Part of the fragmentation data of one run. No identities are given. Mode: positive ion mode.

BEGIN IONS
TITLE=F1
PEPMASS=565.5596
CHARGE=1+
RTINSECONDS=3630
281.292 24
282.276 98
299.302 34
309.323 24
310.307 100
327.333 33
END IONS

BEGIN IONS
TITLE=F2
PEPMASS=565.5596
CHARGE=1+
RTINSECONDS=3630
281.349 90
282.330 5
309.336 100
310.356 8
327.374 32
547.628 22
END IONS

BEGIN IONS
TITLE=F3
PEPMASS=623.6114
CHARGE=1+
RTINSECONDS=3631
236.246 5
283.340 5
284.121 3
315.191 3
337.378 4
341.384 10
366.439 3
399.453 3
441.395 3
451.985 5
511.362 3
538.612 3
565.593 38
567.478 40
581.380 3
605.711 43
618.353 3
623.605 100
END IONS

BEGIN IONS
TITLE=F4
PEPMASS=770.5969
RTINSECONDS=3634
166.085 4
184.121 54
185.223 5
349.147 4
485.220 4
502.339 10
506.334 4
586.618 9
629.706 5
710.711 12
711.636 100
END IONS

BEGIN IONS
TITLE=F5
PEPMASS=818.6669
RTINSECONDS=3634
184.110 4
371.314 12
635.629 5
638.498 3
677.641 4
695.600 6
759.636 100
775.568 12
801.032 4
END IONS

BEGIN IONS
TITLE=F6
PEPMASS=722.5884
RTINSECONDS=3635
184.071 100
185.075 25
186.075 11
END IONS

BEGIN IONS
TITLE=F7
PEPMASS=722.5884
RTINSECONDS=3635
183.964 100
228.162 7
346.265 7
383.242 6
497.557 4
512.564 11
538.704 6
539.575 7
551.143 5
575.548 7
577.633 64
596.672 5
599.678 42
664.788 6
678.484 4
694.369 7
704.417 24
705.543 14
END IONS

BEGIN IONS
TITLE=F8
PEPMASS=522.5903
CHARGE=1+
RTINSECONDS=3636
183.210 10
184.161 59
430.453 4
446.746 11
504.457 100
506.105 3
509.166 4
511.941 3
END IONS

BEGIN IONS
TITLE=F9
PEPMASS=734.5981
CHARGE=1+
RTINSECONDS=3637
184.041 100
185.059 4
589.666 10
611.712 23
END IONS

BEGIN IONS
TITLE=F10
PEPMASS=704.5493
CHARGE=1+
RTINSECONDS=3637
95.084 3
184.071 28
257.244 5
294.312 8
313.270 100
341.301 7
392.288 15
END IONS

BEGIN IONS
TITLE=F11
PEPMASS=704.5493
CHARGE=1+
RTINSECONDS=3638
184.064 17
303.298 23
364.135 77
377.101 35
379.461 49
380.432 24
392.336 75
400.452 15
448.199 21
475.434 26
520.046 16
526.482 17
608.326 34
643.770 56
678.642 24
685.683 65
686.751 100
687.574 29
END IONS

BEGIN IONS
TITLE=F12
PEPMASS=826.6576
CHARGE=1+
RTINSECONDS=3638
184.018 100
185.018 23
186.049 12
641.641 16
643.660 3
685.758 6
767.556 52
783.617 6
END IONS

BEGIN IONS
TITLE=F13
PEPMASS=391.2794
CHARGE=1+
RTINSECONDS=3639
148.969 10
163.070 7
186.136 4
199.143 4
205.168 4
215.162 5
217.261 7
261.120 10
279.113 7
293.301 10
294.310 100
299.305 9
345.295 4
373.671 12
END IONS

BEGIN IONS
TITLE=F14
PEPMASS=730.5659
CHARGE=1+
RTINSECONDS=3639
95.084 4
97.100 4
109.100 4
135.115 4
184.071 11
266.281 7
293.280 4
294.312 3
313.270 3
339.285 49
364.257 16
367.316 100
392.288 8
END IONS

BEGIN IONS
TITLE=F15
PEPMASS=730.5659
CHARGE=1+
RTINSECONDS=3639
184.107 45
259.162 14
555.385 42
604.387 36
607.585 100
631.445 47
670.930 40
672.687 18
712.033 22
END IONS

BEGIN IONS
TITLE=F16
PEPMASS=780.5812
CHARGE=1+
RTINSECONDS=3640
93.069 4
95.084 5
107.084 3
121.099 4
135.115 4
294.312 13
389.300 100
392.287 19
END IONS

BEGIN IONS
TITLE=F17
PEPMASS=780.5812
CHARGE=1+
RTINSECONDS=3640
389.339 34
392.347 100
762.667 20
END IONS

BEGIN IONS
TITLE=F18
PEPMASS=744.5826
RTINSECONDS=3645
184.007 100
504.452 6
603.559 17
684.521 20
685.537 7
END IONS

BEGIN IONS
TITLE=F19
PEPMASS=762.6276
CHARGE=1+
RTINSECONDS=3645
184.071 100
185.075 17
186.075 7
294.312 12
END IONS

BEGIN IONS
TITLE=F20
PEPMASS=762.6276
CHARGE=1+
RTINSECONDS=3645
184.048 100
185.077 26
186.014 9
294.355 79
295.351 9
448.480 7
456.153 4
492.579 5
616.602 5
638.658 41
719.633 10
END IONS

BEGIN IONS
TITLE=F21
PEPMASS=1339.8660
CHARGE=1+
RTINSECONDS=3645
614.598 23
648.559 25
679.629 12
703.815 18
729.458 26
731.634 12
735.696 12
795.716 17
799.579 18
812.807 16
956.970 40
1007.708 16
1017.860 21
1118.902 14
1206.158 45
1321.886 100
1322.986 18
1331.658 37
END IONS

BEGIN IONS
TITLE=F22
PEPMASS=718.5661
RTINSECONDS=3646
184.072 100
296.184 16
378.756 8
380.174 46
433.433 28
677.751 10
699.813 23
END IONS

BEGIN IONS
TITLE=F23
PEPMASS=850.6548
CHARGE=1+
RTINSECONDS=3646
184.075 100
184.974 11
667.647 20
690.564 6
791.631 16
END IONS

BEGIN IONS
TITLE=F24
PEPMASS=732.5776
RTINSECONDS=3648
184.001 100
323.161 8
364.371 8
365.367 26
392.349 17
414.311 6
431.287 16
463.286 6
552.391 11
563.546 31
587.664 5
591.534 10
608.514 11
635.582 33
687.794 7
713.861 59
714.723 15
END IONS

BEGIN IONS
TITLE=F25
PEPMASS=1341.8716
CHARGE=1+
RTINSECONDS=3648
634.773 18
697.449 31
699.869 12
707.557 18
723.259 20
731.130 22
741.798 32
763.511 16
792.932 22
980.557 17
996.748 26
1003.886 25
1008.559 16
1138.931 18
1224.050 17
1295.953 22
1324.053 100
1324.738 27
END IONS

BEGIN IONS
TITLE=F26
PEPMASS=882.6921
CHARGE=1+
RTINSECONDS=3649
306.093 23
464.517 27
478.500 100
492.558 16
504.512 36
577.560 41
600.483 9
615.576 26
617.747 12
623.424 11
626.430 10
699.858 13
702.805 15
759.762 9
764.024 18
822.762 35
823.734 47
865.078 23
END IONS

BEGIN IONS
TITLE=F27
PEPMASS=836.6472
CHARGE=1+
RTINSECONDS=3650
184.010 36
653.569 15
777.671 100
778.473 3
END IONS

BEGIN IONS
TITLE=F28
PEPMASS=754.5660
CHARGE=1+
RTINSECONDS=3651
93.069 10
95.084 12
107.084 9
109.100 8
120.965 9
121.100 13
129.053 10
135.115 10
149.130 5
159.115 5
164.006 13
205.192 11
271.239 15
294.312 17
363.285 100
391.316 16
392.287 33
710.508 10
END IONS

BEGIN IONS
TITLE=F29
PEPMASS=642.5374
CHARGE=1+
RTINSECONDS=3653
159.029 30
169.198 16
185.077 14
285.318 30
312.036 29
313.371 35
316.375 31
358.324 21
379.320 15
515.413 28
566.521 38
571.693 31
585.797 40
594.908 35
613.992 32
624.607 100
626.019 45
628.187 27
END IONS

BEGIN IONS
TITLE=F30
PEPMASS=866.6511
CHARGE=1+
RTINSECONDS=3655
184.111 100
403.120 4
490.734 4
498.653 4
540.821 7
542.135 5
602.474 4
659.665 6
683.626 13
699.762 8
743.708 6
768.806 14
779.789 18
781.802 8
806.608 11
807.605 15
834.615 7
848.862 32
END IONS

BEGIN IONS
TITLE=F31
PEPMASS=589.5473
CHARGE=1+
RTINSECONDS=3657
91.053 6
93.069 40
95.084 100
97.064 38
97.100 58
107.084 42
109.100 68
111.079 7
111.115 19
121.100 70
123.115 30
135.115 56
137.131 10
149.130 22
265.249 8
279.265 57
307.296 90
571.537 11
END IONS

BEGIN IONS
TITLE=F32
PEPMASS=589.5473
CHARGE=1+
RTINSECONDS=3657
149.095 32
161.114 38
163.193 53
177.169 19
189.227 28
221.182 31
223.117 22
258.210 19
264.193 45
267.273 41
308.346 17
358.698 23
390.669 60
515.851 48
546.299 36
562.294 24
571.544 100
572.831 33
END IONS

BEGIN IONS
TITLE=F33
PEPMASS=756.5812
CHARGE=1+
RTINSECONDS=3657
93.069 4
95.084 16
97.100 12
107.084 5
109.100 11
111.116 6
121.100 10
123.115 6
135.115 10
146.980 4
149.131 6
184.071 17
275.270 4
292.296 21
293.280 6
339.285 16
367.316 100
390.272 18
END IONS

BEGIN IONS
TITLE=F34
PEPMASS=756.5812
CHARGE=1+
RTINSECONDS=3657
210.248 25
381.768 12
391.667 41
532.577 36
615.783 48
637.387 56
646.417 24
654.368 21
658.573 76
696.613 54
697.730 100
712.908 80
725.320 34
728.727 43
736.870 52
END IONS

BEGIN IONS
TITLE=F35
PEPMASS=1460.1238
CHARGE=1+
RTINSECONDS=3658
339.371 5
364.346 7
367.347 5
392.266 37
462.432 4
589.702 16
712.608 5
730.643 100
952.868 16
980.956 28
END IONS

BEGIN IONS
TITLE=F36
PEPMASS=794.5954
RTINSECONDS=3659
146.980 30
184.071 100
307.295 6
589.547 13
611.529 11
735.520 60
794.592 16
END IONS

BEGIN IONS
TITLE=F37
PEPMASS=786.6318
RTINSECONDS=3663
184.128 100
198.061 6
322.363 22
453.214 3
482.554 5
495.397 3
503.229 3
522.486 10
640.904 5
662.724 7
663.571 13
727.652 9
756.492 7
768.488 6
END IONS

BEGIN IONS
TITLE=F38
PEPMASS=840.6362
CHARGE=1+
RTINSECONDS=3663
183.980 100
517.327 5
602.404 4
808.509 3
822.906 14
END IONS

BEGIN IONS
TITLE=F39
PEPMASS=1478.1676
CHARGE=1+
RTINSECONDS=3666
339.360 9
605.652 14
606.647 14
704.600 8
706.724 23
730.552 27
732.790 41
734.673 19
746.583 37
747.726 17
748.828 100
758.634 28
760.709 30
772.704 79
773.785 9
774.812 18
800.733 12
1318.840 12
END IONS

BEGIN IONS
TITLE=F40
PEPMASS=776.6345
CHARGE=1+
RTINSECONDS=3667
184.000 100
184.991 33
186.005 15
652.695 6
733.673 6
END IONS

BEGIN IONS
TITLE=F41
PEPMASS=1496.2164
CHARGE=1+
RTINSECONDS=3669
746.686 12
747.704 14
748.670 100
749.647 17
762.673 15
931.710 8
1437.218 3
END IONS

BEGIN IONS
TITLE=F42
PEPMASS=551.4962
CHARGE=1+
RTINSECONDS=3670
95.084 100
97.100 30
109.100 65
111.116 11
123.115 37
125.131 5
137.131 17
151.146 7
165.162 5
184.070 3
221.223 8
239.234 35
439.198 4
495.260 5
551.496 98
END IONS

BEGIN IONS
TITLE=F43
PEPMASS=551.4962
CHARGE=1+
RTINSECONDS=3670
239.210 13
495.333 100
496.309 6
END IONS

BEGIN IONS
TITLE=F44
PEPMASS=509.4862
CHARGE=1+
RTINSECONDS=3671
95.084 95
97.100 46
99.116 22
104.106 16
109.100 67
111.116 34
113.131 12
123.115 42
127.146 5
137.131 18
141.162 5
184.071 11
193.192 9
211.203 71
229.213 19
239.232 7
269.244 43
509.486 100
END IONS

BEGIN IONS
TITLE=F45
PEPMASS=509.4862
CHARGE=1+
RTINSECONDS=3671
184.002 38
241.134 58
244.879 12
453.224 100
502.128 34
END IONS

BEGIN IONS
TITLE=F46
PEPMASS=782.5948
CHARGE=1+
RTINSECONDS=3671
146.980 37
184.071 100
389.299 6
390.302 8
391.305 6
577.555 13
599.480 9
599.553 4
641.579 13
723.522 31
782.594 5
END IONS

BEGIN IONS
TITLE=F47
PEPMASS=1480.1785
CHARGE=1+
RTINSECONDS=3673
706.484 11
707.495 14
720.727 40
721.706 9
732.591 53
734.734 66
746.597 67
748.147 10
748.754 100
749.746 17
750.635 9
760.670 61
761.774 8
762.933 16
774.731 30
931.830 13
1420.345 8
1421.246 11
END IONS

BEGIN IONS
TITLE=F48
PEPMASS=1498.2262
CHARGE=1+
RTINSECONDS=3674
748.718 81
749.654 100
750.645 23
762.689 12
763.680 15
764.707 4
931.707 6
932.742 9
1438.218 4
1439.221 3
END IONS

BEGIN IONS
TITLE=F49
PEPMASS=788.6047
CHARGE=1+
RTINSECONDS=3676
184.067 100
294.287 5
429.482 8
472.278 6
547.178 5
648.261 6
649.593 4
663.778 7
664.714 30
729.438 7
752.823 11
END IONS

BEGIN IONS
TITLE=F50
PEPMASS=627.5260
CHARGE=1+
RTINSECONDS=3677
121.100 8
159.115 9
161.130 10
171.115 11
173.130 8
185.130 9
199.145 11
201.161 9
211.145 8
213.161 14
227.176 17
269.223 29
283.238 16
293.223 50
311.233 100
329.244 10
385.269 8
627.526 56
END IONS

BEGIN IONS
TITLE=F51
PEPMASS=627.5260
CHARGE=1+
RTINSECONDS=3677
213.151 18
227.217 15
265.297 7
269.281 33
293.243 8
295.216 8
297.314 16
311.287 67
313.283 8
341.375 100
343.269 14
385.164 10
387.345 17
517.545 7
535.819 6
552.518 7
571.769 9
609.608 65
END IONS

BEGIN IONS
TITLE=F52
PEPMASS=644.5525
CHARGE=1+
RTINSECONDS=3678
193.051 9
214.189 5
235.278 7
250.224 6
263.133 4
276.795 8
278.309 9
324.358 4
377.400 8
396.322 5
417.415 10
422.427 6
459.321 13
598.539 7
614.738 10
616.913 9
626.710 100
627.667 24
END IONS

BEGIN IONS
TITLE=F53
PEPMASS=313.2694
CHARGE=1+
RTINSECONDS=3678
95.084 13
97.100 4
103.074 2
109.100 9
111.115 1
117.090 1
123.115 5
125.131 1
137.131 2
145.120 1
151.146 1
159.136 1
165.161 1
221.223 1
239.234 4
257.244 13
313.270 100
END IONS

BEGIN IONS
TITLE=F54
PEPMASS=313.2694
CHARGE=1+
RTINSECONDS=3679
69.067 6
81.092 7
83.113 11
95.125 24
103.140 3
109.025 36
123.077 19
137.163 33
139.099 9
140.900 5
153.118 4
221.218 11
257.280 100
END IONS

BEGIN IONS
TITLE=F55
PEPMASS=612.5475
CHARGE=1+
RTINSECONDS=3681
264.244 100
283.305 5
313.225 22
339.332 21
358.122 3
366.369 4
577.545 15
594.662 12
595.693 17
END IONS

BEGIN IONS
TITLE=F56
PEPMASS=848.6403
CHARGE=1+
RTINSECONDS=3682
183.992 100
538.487 4
643.881 4
787.751 4
788.744 10
789.639 75
END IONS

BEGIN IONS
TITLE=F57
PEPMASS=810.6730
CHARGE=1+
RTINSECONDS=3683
184.187 18
515.319 3
618.656 7
627.626 14
628.847 17
629.781 26
630.636 100
631.683 5
632.749 13
647.896 13
648.670 38
750.886 4
751.680 40
767.444 3
END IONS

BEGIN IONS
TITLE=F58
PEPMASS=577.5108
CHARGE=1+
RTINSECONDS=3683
93.069 7
95.085 85
97.100 37
107.084 9
109.100 63
111.116 15
121.100 25
123.115 28
135.115 26
137.131 13
149.131 16
151.146 8
163.146 6
165.162 6
239.234 16
247.239 12
265.249 23
577.511 100
END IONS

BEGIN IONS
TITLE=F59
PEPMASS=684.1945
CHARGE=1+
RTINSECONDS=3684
149.043 34
167.053 5
207.030 4
221.082 44
223.061 7
225.040 31
239.092 17
266.996 5
281.048 16
285.007 22
299.058 16
341.014 77
355.066 67
359.024 100
400.980 14
418.990 7
429.083 41
474.997 7
END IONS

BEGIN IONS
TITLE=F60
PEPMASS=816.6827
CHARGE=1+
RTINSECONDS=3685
184.071 100
185.074 23
186.075 12
END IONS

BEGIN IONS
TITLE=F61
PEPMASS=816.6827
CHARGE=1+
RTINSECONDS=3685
184.006 100
185.043 33
186.020 19
187.150 3
631.722 4
757.593 19
759.617 4
773.653 7
798.746 31
END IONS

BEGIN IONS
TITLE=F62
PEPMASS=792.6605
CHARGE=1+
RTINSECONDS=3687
184.071 9
252.266 12
264.265 100
282.276 11
614.615 5
END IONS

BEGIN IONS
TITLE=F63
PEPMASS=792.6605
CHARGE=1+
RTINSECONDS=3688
264.220 44
600.627 4
612.639 100
614.643 14
630.660 31
END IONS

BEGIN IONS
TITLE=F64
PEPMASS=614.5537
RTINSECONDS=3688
133.085 18
153.918 12
238.922 15
248.232 17
250.250 22
262.249 27
264.265 100
265.269 87
266.283 25
311.705 13
347.780 15
378.361 13
388.860 15
394.666 13
END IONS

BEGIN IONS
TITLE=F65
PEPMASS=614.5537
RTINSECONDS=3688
248.237 19
262.285 10
264.182 64
265.278 51
266.286 98
269.240 9
314.232 29
315.293 13
328.377 12
331.370 10
340.311 12
341.386 12
355.374 7
415.253 31
550.671 9
579.706 26
596.579 100
597.543 40
END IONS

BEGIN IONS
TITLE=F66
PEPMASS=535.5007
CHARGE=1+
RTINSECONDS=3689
93.069 6
95.084 28
97.100 100
107.084 4
109.100 17
111.116 34
121.100 9
123.115 8
135.115 5
137.131 4
END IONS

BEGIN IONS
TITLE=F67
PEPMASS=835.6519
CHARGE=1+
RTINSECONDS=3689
146.980 13
184.071 3
612.599 3
652.592 100
776.582 30
835.657 3
END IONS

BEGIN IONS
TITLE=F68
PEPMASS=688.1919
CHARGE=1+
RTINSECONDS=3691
149.043 56
151.039 26
221.081 36
223.077 38
225.040 39
227.036 29
341.012 25
342.014 25
343.011 74
344.012 32
345.010 29
357.063 53
358.063 24
359.026 34
360.024 35
361.022 100
362.022 46
363.020 44
END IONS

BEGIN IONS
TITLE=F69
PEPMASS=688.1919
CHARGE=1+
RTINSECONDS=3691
341.067 5
341.924 5
343.070 17
343.972 5
345.029 8
355.186 7
356.084 5
357.031 19
358.106 8
359.047 9
429.080 15
430.112 22
431.109 100
432.080 55
433.075 94
671.643 13
END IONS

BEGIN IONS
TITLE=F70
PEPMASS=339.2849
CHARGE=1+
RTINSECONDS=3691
93.069 3
95.085 15
97.064 3
97.100 11
107.084 4
109.100 11
111.079 2
111.116 5
121.100 12
123.115 5
125.095 2
135.115 12
139.110 3
149.131 7
163.146 3
247.239 6
265.249 9
339.285 100
END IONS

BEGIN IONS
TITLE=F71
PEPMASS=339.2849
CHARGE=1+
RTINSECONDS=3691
93.116 3
109.008 8
121.046 15
125.138 4
135.082 16
137.114 4
143.179 3
149.133 26
151.127 5
157.150 4
165.207 7
177.125 6
181.031 5
191.220 5
209.158 5
247.121 35
265.220 100
311.317 3
END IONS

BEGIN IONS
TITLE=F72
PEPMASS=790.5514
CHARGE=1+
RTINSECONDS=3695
184.039 81
185.117 16
186.129 6
341.359 4
370.280 5
462.714 5
477.547 4
591.427 4
605.551 100
607.460 5
610.681 4
614.898 3
636.617 3
696.156 3
731.625 43
733.813 5
747.674 15
772.882 8
END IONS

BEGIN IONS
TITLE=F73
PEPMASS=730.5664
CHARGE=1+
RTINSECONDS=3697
95.084 5
97.100 4
109.100 3
121.100 4
135.115 4
265.249 3
294.312 9
339.285 100
364.257 4
367.316 23
392.288 17
END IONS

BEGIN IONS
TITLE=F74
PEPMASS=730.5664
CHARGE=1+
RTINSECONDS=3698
339.340 32
357.196 3
364.204 22
392.309 100
393.278 6
712.620 47
END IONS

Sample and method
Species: Homo sapiens
Mass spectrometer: LTQ Orbitrap Velos
This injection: time: 7 h; strain: Calu-3; method: lipidomics LC-MS/MS, positive mode, C18 column, LTQ Orbitrap Velos; treatment: mock infection; material: cultured lung cells, lipid extract; extract: MPLEx chloroform/methanol, organic phase (lipids)
Dataset: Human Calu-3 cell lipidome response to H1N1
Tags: omics, lipidomics, H7N9
